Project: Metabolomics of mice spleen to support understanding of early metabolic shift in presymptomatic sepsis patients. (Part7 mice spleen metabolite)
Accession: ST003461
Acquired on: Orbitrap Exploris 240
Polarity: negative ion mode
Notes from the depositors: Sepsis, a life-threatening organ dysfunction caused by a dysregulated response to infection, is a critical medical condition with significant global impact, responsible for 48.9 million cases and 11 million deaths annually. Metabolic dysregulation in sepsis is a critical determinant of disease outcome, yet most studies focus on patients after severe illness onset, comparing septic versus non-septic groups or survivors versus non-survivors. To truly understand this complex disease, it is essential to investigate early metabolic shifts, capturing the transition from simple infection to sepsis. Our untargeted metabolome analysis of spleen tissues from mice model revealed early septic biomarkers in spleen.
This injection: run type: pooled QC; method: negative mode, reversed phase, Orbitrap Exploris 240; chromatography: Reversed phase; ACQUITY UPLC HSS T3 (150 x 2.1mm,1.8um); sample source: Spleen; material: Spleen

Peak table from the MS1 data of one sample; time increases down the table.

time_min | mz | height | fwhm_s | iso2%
2.12 | 171.896 | 5.8e4 | 8 | -
2.13 | 213.889 | 3.3e5 | 8 | -
2.13 | 262.909 | 1.9e5 | 7 | -
2.13 | 262.087 | 1.7e5 | 3 | -
2.13 | 260.909 | 1.4e5 | 7 | -
2.13 | 259.910 | 1.3e5 | 7 | -
2.13 | 334.880 | 8.5e4 | 7 | -
2.13 | 169.899 | 8.2e4 | 8 | -
2.13 | 264.912 | 8.0e4 | 8 | -
2.14 | 223.918 | 1.8e5 | 8 | -
2.14 | 233.947 | 1.2e5 | 8 | -
2.14 | 261.910 | 8.2e4 | 8 | -
2.14 | 179.928 | 6.7e4 | 9 | -
2.14 | 225.915 | 6.5e4 | 8 | -
2.15 | 261.073 | 1.2e5 | 4 | -
2.15 | 379.877 | 8.7e4 | 4 | -
2.16 | 389.053 | 8.6e4 | 3 | -
2.16 | 379.024 | 7.4e4 | 3 | -
2.16 | 187.861 | 7.0e4 | 8 | -
2.16 | 344.055 | 6.6e4 | 4 | -
2.18 | 228.099 | 1.2e5 | 4 | -
2.18 | 255.822 | 9.2e4 | 11 | -
2.18 | 187.109 | 9.0e4 | 4 | -
2.18 | 368.994 | 7.4e4 | 3 | -
2.19 | 219.845 | 1.7e5 | 11 | -
2.19 | 221.842 | 1.1e5 | 11 | -
2.19 | 170.833 | 7.7e4 | 7 | -
2.19 | 183.848 | 7.5e4 | 7 | -
2.20 | 488.158 | 1.0e5 | 3 | -
2.20 | 333.089 | 6.2e4 | 4 | -
2.21 | 362.042 | 4.7e5 | 4 | 2
2.21 | 173.093 | 3.8e5 | 4 | -
2.21 | 317.044 | 1.3e5 | 4 | -
2.21 | 319.045 | 1.0e5 | 4 | -
2.21 | 524.135 | 1.0e5 | 3 | -
2.21 | 316.036 | 9.5e4 | 4 | -
2.21 | 307.016 | 9.0e4 | 3 | -
2.21 | 306.008 | 8.9e4 | 4 | -
2.21 | 345.978 | 7.8e4 | 4 | -
2.25 | 116.928 | 2.1e5 | 6 | -
2.26 | 405.975 | 8.0e4 | 4 | -
2.27 | 100.934 | 3.4e5 | 7 | -
2.27 | 173.926 | 1.1e5 | 7 | -
2.28 | 205.840 | 3.8e5 | 6 | -
2.28 | 207.837 | 3.5e5 | 7 | -
2.28 | 187.874 | 1.2e5 | 7 | -
2.28 | 189.871 | 9.1e4 | 7 | -
2.28 | 293.885 | 7.5e4 | 7 | -
2.30 | 163.847 | 1.4e5 | 6 | -
2.30 | 161.850 | 1.4e5 | 7 | -
2.30 | 238.875 | 8.2e4 | 7 | -
2.30 | 213.873 | 6.6e4 | 7 | -
2.30 | 303.913 | 6.5e4 | 7 | -
2.31 | 169.907 | 6.3e4 | 7 | -
2.32 | 348.859 | 2.7e5 | 24 | -
2.32 | 304.869 | 2.6e5 | 25 | -
2.32 | 191.020 | 1.2e5 | 6 | -
2.33 | 102.949 | 3.0e5 | 25 | -
2.33 | 237.055 | 1.6e5 | 3 | -
2.33 | 232.931 | 1.4e5 | 6 | -
2.33 | 238.948 | 1.2e5 | 3 | -
2.33 | 336.992 | 1.2e5 | 3 | -
2.33 | 405.899 | 1.2e5 | 3 | -
2.33 | 285.942 | 1.1e5 | 3 | -
2.33 | 290.987 | 1.0e5 | 3 | -
2.33 | 229.937 | 7.0e4 | 6 | -
2.33 | 339.839 | 6.9e4 | 6 | -
2.33 | 439.904 | 6.6e4 | 4 | -
2.33 | 185.947 | 6.0e4 | 5 | -
2.34 | 451.905 | 4.4e5 | 3 | 9
2.34 | 293.975 | 4.3e5 | 3 | 7
2.34 | 385.983 | 3.8e5 | 3 | 38
2.34 | 282.937 | 3.7e5 | 4 | -
2.34 | 352.022 | 3.6e5 | 3 | -
2.34 | 283.946 | 3.4e5 | 3 | -
2.34 | 510.005 | 3.3e5 | 3 | -
2.34 | 545.063 | 3.3e5 | 3 | -
2.34 | 273.917 | 3.2e5 | 3 | -
2.34 | 248.976 | 3.0e5 | 3 | -
2.34 | 233.953 | 3.0e5 | 3 | -
2.34 | 272.909 | 2.7e5 | 4 | -
2.34 | 301.982 | 2.5e5 | 3 | -
2.34 | 463.999 | 2.1e5 | 3 | -
2.34 | 275.913 | 2.0e5 | 3 | -
2.34 | 274.906 | 1.9e5 | 4 | -
2.34 | 338.972 | 1.6e5 | 3 | -
2.34 | 614.838 | 1.5e5 | 4 | 12
2.34 | 394.016 | 1.5e5 | 3 | -
2.34 | 284.934 | 1.4e5 | 4 | -
2.34 | 223.924 | 1.4e5 | 3 | -
2.34 | 413.064 | 1.1e5 | 3 | -
2.34 | 717.884 | 1.1e5 | 3 | -
2.34 | 188.941 | 1.1e5 | 4 | -
2.34 | 290.971 | 1.1e5 | 3 | -
2.34 | 326.964 | 9.8e4 | 3 | -
2.34 | 349.868 | 9.0e4 | 5 | -
2.34 | 499.976 | 8.4e4 | 3 | -
2.34 | 264.013 | 8.3e4 | 4 | -
2.34 | 351.933 | 6.7e4 | 3 | -
2.34 | 294.962 | 6.4e4 | 3 | -
2.34 | 305.944 | 6.4e4 | 4 | -
2.34 | 449.910 | 6.3e4 | 3 | -
2.34 | 296.923 | 6.3e4 | 3 | -
2.34 | 334.977 | 6.1e4 | 3 | -
2.34 | 413.002 | 5.8e4 | 3 | -
2.34 | 237.940 | 5.8e4 | 3 | -
2.34 | 410.902 | 5.7e4 | 5 | -
2.35 | 360.954 | 2.1e5 | 4 | -
2.35 | 308.885 | 1.3e5 | 4 | -
2.35 | 310.882 | 1.1e5 | 4 | -
2.35 | 406.959 | 9.3e4 | 4 | -
2.35 | 274.859 | 9.3e4 | 25 | -
2.35 | 350.925 | 8.0e4 | 4 | -
2.35 | 276.139 | 6.6e4 | 3 | -
2.35 | 309.957 | 6.3e4 | 4 | -
2.37 | 89.024 | 4.7e5 | 16 | -
2.37 | 155.874 | 2.7e5 | 6 | -
2.37 | 157.872 | 1.9e5 | 6 | -
2.37 | 102.934 | 7.4e4 | 83 | -
2.39 | 133.907 | 9.0e4 | 20 | -
2.40 | 100.934 | 3.3e5 | 3 | -
2.40 | 116.929 | 2.7e5 | 9 | -
2.40 | 173.926 | 1.1e5 | 5 | -
2.40 | 144.923 | 1.1e5 | 6 | -
2.40 | 293.885 | 9.3e4 | 6 | -
2.40 | 85.947 | 8.3e4 | 4 | -
2.40 | 119.908 | 7.7e4 | 3 | -
2.40 | 265.890 | 7.1e4 | 6 | -
2.40 | 252.916 | 6.2e4 | 7 | -
2.40 | 295.903 | 5.8e4 | 4 | -
2.41 | 235.076 | 1.3e5 | 4 | -
2.44 | 116.929 | 2.2e5 | 7 | -
2.45 | 180.900 | 1.5e5 | 116 | -
2.45 | 231.871 | 8.1e4 | 90 | -
2.46 | 126.881 | 1.6e5 | 7 | -
2.46 | 170.871 | 1.5e5 | 10 | -
2.46 | 136.910 | 1.5e5 | 8 | -
2.46 | 128.878 | 1.1e5 | 7 | -
2.46 | 183.848 | 1.0e5 | 6 | -
2.46 | 187.861 | 1.0e5 | 7 | -
2.46 | 172.868 | 1.0e5 | 10 | -
2.46 | 180.973 | 8.8e4 | 77 | -
2.46 | 257.914 | 8.0e4 | 109 | -
2.46 | 189.858 | 6.7e4 | 7 | -
2.46 | 344.866 | 6.2e4 | 13 | -
2.47 | 160.842 | 3.8e5 | 6 | -
2.47 | 162.839 | 3.7e5 | 6 | 31
2.47 | 403.105 | 1.1e5 | 4 | -
2.47 | 339.838 | 8.5e4 | 5 | -
2.48 | 359.996 | 1.2e5 | 4 | 15
2.48 | 256.955 | 9.8e4 | 13 | -
2.48 | 358.107 | 9.3e4 | 5 | -
2.48 | 358.988 | 8.3e4 | 5 | -
2.48 | 185.845 | 6.3e4 | 6 | -
2.48 | 393.076 | 6.1e4 | 3 | -
2.53 | 221.842 | 1.5e5 | 87 | -
2.54 | 161.850 | 2.4e5 | 35 | -
2.54 | 219.845 | 2.1e5 | 87 | -
2.54 | 195.811 | 1.1e5 | 33 | -
2.54 | 255.822 | 8.8e4 | 36 | -
2.54 | 265.851 | 5.6e4 | 36 | -
2.55 | 163.847 | 2.3e5 | 35 | -
2.55 | 197.808 | 1.3e5 | 26 | -
2.55 | 213.873 | 1.1e5 | 49 | -
2.55 | 257.819 | 1.0e5 | 32 | -
2.55 | 165.844 | 8.0e4 | 17 | -
2.55 | 228.846 | 7.6e4 | 34 | -
2.60 | 68.996 | 4.3e5 | 7 | -
2.60 | 313.953 | 6.6e4 | 4 | -
2.61 | 136.863 | 1.3e5 | 7 | -
2.62 | 227.960 | 9.9e4 | 4 | -
2.62 | 262.015 | 8.8e4 | 5 | -
2.64 | 288.877 | 4.3e5 | 4 | -
2.64 | 290.874 | 3.9e5 | 4 | -
2.64 | 89.024 | 3.8e5 | 10 | -
2.64 | 272.958 | 3.5e5 | 5 | -
2.64 | 116.928 | 2.3e5 | 7 | -
2.64 | 298.906 | 2.2e5 | 4 | 60
2.64 | 228.968 | 2.0e5 | 4 | -
2.64 | 218.939 | 1.9e5 | 5 | -
2.64 | 292.871 | 1.2e5 | 4 | -
2.64 | 345.966 | 1.1e5 | 3 | -
2.64 | 217.931 | 1.1e5 | 4 | -
2.64 | 256.894 | 1.1e5 | 4 | -
2.64 | 208.910 | 8.5e4 | 4 | -
2.64 | 309.989 | 8.5e4 | 3 | -
2.64 | 290.010 | 7.4e4 | 4 | -
2.64 | 210.958 | 7.2e4 | 3 | -
2.64 | 220.936 | 6.9e4 | 4 | -
2.64 | 102.934 | 6.8e4 | 17 | -
2.64 | 234.934 | 6.8e4 | 5 | -
2.64 | 275.907 | 6.7e4 | 4 | -
2.64 | 256.963 | 6.4e4 | 4 | -
2.65 | 244.963 | 7.5e4 | 4 | -
2.65 | 243.062 | 6.5e4 | 4 | -
2.66 | 304.145 | 1.6e5 | 5 | -
2.67 | 289.068 | 8.1e4 | 4 | -
2.67 | 271.057 | 6.9e4 | 5 | -
2.68 | 100.934 | 2.2e5 | 7 | -
2.68 | 265.890 | 9.8e4 | 49 | -
2.70 | 199.805 | 5.9e4 | 33 | -
2.72 | 403.105 | 1.4e5 | 4 | -
2.72 | 358.107 | 1.1e5 | 5 | 39
2.72 | 393.076 | 6.4e4 | 4 | -
2.73 | 68.996 | 4.5e5 | 15 | -
2.73 | 229.874 | 2.3e5 | 89 | -
2.73 | 239.903 | 1.6e5 | 120 | -
2.73 | 134.988 | 1.1e5 | 122 | -
2.74 | 189.858 | 6.7e4 | 6 | -
2.78 | 367.071 | 7.3e4 | 4 | -
2.78 | 412.069 | 6.9e4 | 4 | -
2.80 | 238.875 | 1.4e5 | 51 | -
2.80 | 283.856 | 6.8e4 | 34 | -
2.82 | 242.887 | 6.1e4 | 49 | -
2.85 | 219.863 | 2.0e5 | 49 | -
2.85 | 123.902 | 1.9e5 | 70 | -
2.85 | 129.867 | 1.6e5 | 50 | -
2.85 | 148.879 | 9.7e4 | 35 | -
2.86 | 129.936 | 4.8e5 | 3 | -
2.86 | 116.928 | 3.2e5 | 9 | -
2.86 | 144.923 | 2.2e5 | 3 | -
2.86 | 187.874 | 2.0e5 | 35 | -
2.86 | 173.926 | 1.9e5 | 4 | -
2.86 | 119.908 | 1.6e5 | 3 | -
2.86 | 85.947 | 1.4e5 | 3 | -
2.86 | 123.878 | 1.1e5 | 34 | -
2.86 | 101.934 | 7.7e4 | 3 | -
2.86 | 115.921 | 7.2e4 | 3 | -
2.86 | 145.881 | 6.1e4 | 20 | -
2.86 | 134.895 | 6.1e4 | 4 | -
2.86 | 99.926 | 5.9e4 | 4 | -
2.86 | 163.897 | 5.8e4 | 3 | -
2.86 | 130.936 | 5.6e4 | 3 | -
2.86 | 285.853 | 5.6e4 | 26 | -
2.91 | 322.045 | 1.4e5 | 5 | -
2.94 | 308.162 | 1.8e5 | 5 | -
2.96 | 102.934 | 8.1e4 | 33 | -
2.97 | 116.929 | 2.5e5 | 12 | -
2.97 | 263.071 | 1.2e5 | 5 | -
2.97 | 236.930 | 1.1e5 | 109 | -
3.01 | 260.125 | 4.5e5 | 5 | -
3.04 | 317.126 | 6.9e4 | 4 | -
3.05 | 344.031 | 1.1e5 | 5 | -
3.05 | 334.003 | 7.3e4 | 4 | -
3.05 | 345.039 | 6.3e4 | 5 | -
3.09 | 311.974 | 5.2e5 | 5 | 65
3.09 | 286.026 | 1.8e5 | 4 | -
3.09 | 275.997 | 1.1e5 | 4 | -
3.09 | 474.142 | 7.2e4 | 4 | -
3.09 | 464.114 | 6.9e4 | 3 | -
3.10 | 89.024 | 3.2e5 | 12 | -
3.10 | 164.836 | 9.8e4 | 6 | -
3.10 | 287.034 | 9.2e4 | 5 | -
3.10 | 187.861 | 6.6e4 | 7 | -
3.10 | 183.848 | 6.2e4 | 6 | -
3.10 | 289.034 | 5.8e4 | 6 | -
3.17 | 89.024 | 3.1e5 | 4 | -
3.18 | 210.879 | 6.6e4 | 12 | -
3.18 | 317.937 | 6.5e4 | 4 | -
3.19 | 100.934 | 2.7e5 | 4 | -
3.19 | 116.929 | 2.6e5 | 4 | -
3.19 | 252.916 | 8.8e4 | 49 | -
3.19 | 119.908 | 5.7e4 | 3 | -
3.21 | 656.715 | 1.1e5 | 15 | -
3.22 | 453.786 | 6.2e4 | 71 | -
3.24 | 116.929 | 2.4e5 | 4 | -
3.24 | 189.871 | 1.4e5 | 15 | -
3.24 | 288.157 | 1.2e5 | 5 | -
3.24 | 303.913 | 9.6e4 | 42 | -
3.24 | 275.919 | 8.9e4 | 50 | -
3.24 | 169.907 | 7.2e4 | 52 | -
3.26 | 322.045 | 1.5e5 | 5 | -
3.26 | 293.885 | 1.1e5 | 49 | -
3.27 | 304.145 | 1.8e5 | 6 | -
3.30 | 116.929 | 2.2e5 | 4 | -
3.32 | 230.115 | 8.7e4 | 5 | -
3.34 | 366.943 | 3.3e5 | 6 | 63
3.34 | 376.972 | 2.0e5 | 6 | 28
3.34 | 276.102 | 1.5e5 | 5 | -
3.34 | 402.920 | 1.1e5 | 5 | -
3.34 | 404.917 | 9.7e4 | 5 | -
3.35 | 387.001 | 2.3e5 | 5 | -
3.35 | 288.084 | 2.0e5 | 6 | -
3.35 | 278.055 | 7.4e4 | 4 | -
3.36 | 134.865 | 3.3e5 | 10 | -
3.36 | 160.842 | 2.4e5 | 9 | -
3.36 | 162.839 | 2.3e5 | 9 | -
3.36 | 249.091 | 2.1e5 | 6 | -
3.36 | 164.836 | 8.7e4 | 9 | -
3.36 | 339.838 | 7.0e4 | 6 | -
3.36 | 187.861 | 6.5e4 | 10 | -
3.37 | 89.024 | 3.3e5 | 18 | -
3.37 | 373.956 | 5.9e4 | 5 | -
3.42 | 129.936 | 5.1e5 | 3 | -
3.42 | 116.929 | 3.0e5 | 12 | -
3.42 | 144.923 | 2.4e5 | 3 | -
3.42 | 173.926 | 2.1e5 | 4 | -
3.42 | 119.908 | 1.7e5 | 3 | -
3.42 | 85.947 | 1.7e5 | 3 | -
3.42 | 197.808 | 1.1e5 | 21 | -
3.42 | 101.934 | 1.1e5 | 3 | -
3.42 | 228.846 | 8.3e4 | 24 | -
3.42 | 195.811 | 8.1e4 | 23 | -
3.42 | 115.921 | 7.9e4 | 3 | -
3.42 | 130.936 | 7.2e4 | 3 | -
3.42 | 99.926 | 7.2e4 | 3 | -
3.42 | 134.895 | 6.7e4 | 3 | -
3.42 | 163.897 | 6.4e4 | 2 | -
3.45 | 439.097 | 9.2e4 | 5 | -
3.46 | 161.850 | 2.1e5 | 26 | -
3.46 | 187.874 | 2.0e5 | 26 | -
3.46 | 219.863 | 2.0e5 | 25 | -
3.46 | 129.867 | 1.6e5 | 26 | -
3.46 | 213.873 | 1.2e5 | 25 | -
3.46 | 293.885 | 1.1e5 | 25 | -
3.46 | 123.878 | 9.7e4 | 26 | -
3.46 | 148.879 | 9.0e4 | 26 | -
3.46 | 143.884 | 8.8e4 | 26 | -
3.46 | 165.844 | 7.5e4 | 10 | -
3.46 | 283.856 | 7.4e4 | 10 | -
3.46 | 242.887 | 6.7e4 | 25 | -
3.46 | 145.881 | 5.9e4 | 10 | -
3.48 | 102.934 | 7.2e4 | 5 | -
3.50 | 244.130 | 3.4e5 | 6 | -
3.50 | 307.856 | 1.4e5 | 90 | -
3.51 | 162.893 | 9.1e4 | 121 | -
3.51 | 302.147 | 7.8e4 | 4 | -
3.52 | 248.904 | 1.0e5 | 72 | -
3.52 | 252.916 | 9.1e4 | 26 | -
3.53 | 163.941 | 2.2e5 | 117 | -
3.53 | 511.793 | 1.7e5 | 84 | 9
3.53 | 179.936 | 1.6e5 | 116 | -
3.53 | 102.934 | 7.4e4 | 8 | -
3.54 | 203.104 | 3.8e5 | 4 | -
3.54 | 89.024 | 3.1e5 | 4 | -
3.54 | 465.787 | 1.2e5 | 72 | 15
3.54 | 273.018 | 8.0e4 | 4 | -
3.54 | 129.103 | 6.0e4 | 4 | -
3.56 | 318.016 | 4.3e5 | 4 | -
3.56 | 307.987 | 3.2e5 | 4 | 33
3.56 | 297.958 | 2.2e5 | 4 | 65
3.56 | 272.010 | 1.2e5 | 4 | -
3.56 | 261.981 | 7.8e4 | 4 | -
3.56 | 275.018 | 5.8e4 | 5 | -
3.58 | 116.929 | 2.5e5 | 3 | -
3.58 | 220.909 | 7.3e4 | 27 | -
3.62 | 323.029 | 1.2e5 | 5 | -
3.64 | 89.024 | 3.0e5 | 4 | -
3.64 | 226.900 | 7.5e4 | 28 | -
3.64 | 210.879 | 6.0e4 | 24 | -
3.67 | 338.859 | 6.7e4 | 80 | -
3.69 | 116.929 | 2.6e5 | 10 | -
3.69 | 100.934 | 2.5e5 | 11 | -
3.69 | 265.890 | 1.0e5 | 25 | -
3.71 | 163.847 | 2.2e5 | 24 | -
3.71 | 189.871 | 1.3e5 | 26 | -
3.72 | 153.913 | 1.8e5 | 27 | -
3.72 | 91.912 | 8.3e4 | 47 | -
3.72 | 352.853 | 7.7e4 | 26 | -
3.73 | 102.934 | 7.9e4 | 7 | -
3.73 | 125.899 | 5.9e4 | 41 | -
3.74 | 656.715 | 1.2e5 | 23 | 14
3.74 | 494.790 | 7.7e4 | 83 | -
3.78 | 102.934 | 7.2e4 | 11 | -
3.79 | 233.931 | 1.5e5 | 121 | -
3.79 | 165.005 | 9.7e4 | 4 | -
3.79 | 389.053 | 7.3e4 | 5 | -
3.82 | 213.918 | 7.9e4 | 6 | -
3.82 | 339.838 | 5.8e4 | 11 | -
3.83 | 342.997 | 2.8e5 | 6 | -
3.83 | 596.882 | 1.4e5 | 6 | -
3.83 | 389.003 | 1.3e5 | 6 | -
3.83 | 256.948 | 7.8e4 | 5 | -
3.83 | 392.945 | 7.5e4 | 6 | -
3.83 | 387.943 | 5.7e4 | 5 | -
3.84 | 231.020 | 4.1e5 | 4 | -
3.84 | 264.981 | 3.8e5 | 5 | -
3.84 | 276.018 | 3.8e5 | 5 | 8
3.84 | 316.109 | 3.1e5 | 3 | -
3.84 | 474.092 | 2.9e5 | 4 | -
3.84 | 428.086 | 2.3e5 | 4 | -
3.84 | 433.948 | 2.3e5 | 4 | 7
3.84 | 265.989 | 2.3e5 | 4 | 38
3.84 | 350.070 | 1.9e5 | 3 | 36
3.84 | 491.194 | 1.7e5 | 3 | -
3.84 | 220.991 | 1.6e5 | 4 | -
3.84 | 126.881 | 1.5e5 | 8 | -
3.84 | 321.015 | 1.5e5 | 4 | -
3.84 | 284.026 | 1.3e5 | 4 | -
3.84 | 445.188 | 1.3e5 | 3 | -
3.84 | 358.103 | 1.2e5 | 3 | -
3.84 | 273.015 | 1.1e5 | 4 | -
3.84 | 128.878 | 8.6e4 | 11 | -
3.84 | 255.960 | 7.6e4 | 4 | -
3.84 | 158.908 | 7.5e4 | 23 | -
3.84 | 287.987 | 7.1e4 | 5 | -
3.84 | 681.971 | 6.5e4 | 4 | -
3.84 | 292.000 | 6.0e4 | 6 | -
3.85 | 162.839 | 2.5e5 | 8 | -
3.85 | 254.952 | 1.2e5 | 6 | -
